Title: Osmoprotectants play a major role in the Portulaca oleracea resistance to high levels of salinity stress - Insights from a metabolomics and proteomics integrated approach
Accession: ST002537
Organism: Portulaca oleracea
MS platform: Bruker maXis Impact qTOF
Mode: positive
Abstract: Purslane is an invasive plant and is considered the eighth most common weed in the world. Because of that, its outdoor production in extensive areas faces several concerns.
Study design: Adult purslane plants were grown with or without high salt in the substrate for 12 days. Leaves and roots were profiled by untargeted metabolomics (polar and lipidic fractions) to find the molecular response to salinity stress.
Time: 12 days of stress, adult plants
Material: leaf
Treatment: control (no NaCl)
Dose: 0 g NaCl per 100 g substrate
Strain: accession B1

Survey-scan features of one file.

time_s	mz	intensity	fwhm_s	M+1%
956	897.145	8.5e2	12	-
956	836.612	8.2e2	10	-
957	482.407	9.2e2	50	-
957	438.380	9.4e2	8	-
957	795.731	9.3e2	10	-
957	594.628	8.7e2	6	-
958	410.388	1.9e3	48	-
958	884.774	1.4e3	11	-
958	1009.902	9.0e2	13	-
959	610.651	1.1e3	11	-
959	491.840	1.0e3	5	-
959	959.886	8.7e2	11	-
960	804.581	1.7e3	13	-
960	593.625	1.2e3	10	-
960	822.679	1.2e3	11	-
960	344.229	1.1e3	3	-
960	797.582	1.3e3	28	-
960	925.665	9.3e2	20	-
960	959.886	8.7e2	11	-
961	767.351	9.5e2	6	-
961	327.304	8.9e2	6	-
961	800.659	1.4e3	11	69
961	858.810	1.4e3	24	-
961	809.745	1.4e3	34	-
961	411.393	8.3e2	6	-
961	777.900	8.0e2	10	-
962	304.897	8.4e2	5	-
963	926.166	9.6e2	6	-
963	821.587	1.7e3	10	78
963	805.608	1.4e3	12	70
963	767.070	1.0e3	4	-
963	1314.050	8.6e2	6	-
963	654.334	8.5e2	8	-
964	849.769	1.3e3	9	-
964	885.676	1.3e3	12	-
964	784.653	1.1e3	8	-
964	325.202	9.8e2	8	-
964	783.727	8.0e2	11	-
964	859.812	1.4e3	9	-
965	839.601	8.8e2	6	-
965	491.841	8.8e2	17	-
965	300.897	8.5e2	19	-
966	369.353	1.8e3	59	-
967	697.676	1.1e3	33	-
967	797.915	1.1e3	3	-
967	700.845	1.1e3	76	-
967	816.930	1.0e3	21	-
967	897.712	1.0e3	8	-
967	876.789	8.9e2	8	-
968	867.625	1.2e3	20	-
968	901.650	1.0e3	9	78
968	722.519	9.0e2	15	-
968	377.327	8.0e2	5	-
968	886.681	8.0e2	10	-
969	414.433	1.2e3	20	-
969	526.433	8.7e2	6	-
969	479.241	8.6e2	13	-
969	719.859	8.2e2	6	161
969	829.673	8.0e2	12	-
970	682.654	1.8e3	40	-
970	896.649	9.6e2	8	-
970	739.540	8.6e2	12	-
971	984.211	8.7e2	4	-
971	894.319	8.4e2	4	-
971	752.042	9.3e2	3	-
971	299.259	8.9e2	3	-
972	896.710	1.9e3	12	-
972	810.753	1.0e3	13	-
972	513.844	8.3e2	9	-
972	688.611	1.4e3	38	-
972	704.586	1.1e3	42	-
972	672.631	1.1e3	13	-
972	954.688	1.1e3	12	-
972	893.981	8.0e2	4	-
973	723.018	9.5e2	8	-
973	838.600	8.3e2	14	-
973	952.363	8.2e2	6	-
973	797.247	9.9e2	5	-
973	1041.805	9.7e2	3	-
973	308.194	8.4e2	15	-
974	708.669	1.3e3	13	73
974	1521.977	1.1e3	35	-
974	855.624	1.1e3	11	-
975	367.115	1.4e3	14	-
975	430.913	8.9e2	5	-
975	781.062	8.9e2	13	-
975	388.256	1.1e3	11	-
975	777.899	8.0e2	10	-
976	713.625	9.3e2	15	-
976	430.245	9.0e2	14	-
976	836.277	1.0e3	17	-
976	896.774	8.8e2	4	-
976	300.896	8.7e2	10	-
977	955.188	8.2e2	12	-
977	587.360	1.2e3	30	-
977	920.866	9.2e2	10	-
978	717.597	1.8e3	27	59
978	896.646	1.1e3	32	-
978	874.970	9.6e2	4	-
978	344.229	9.2e2	13	-
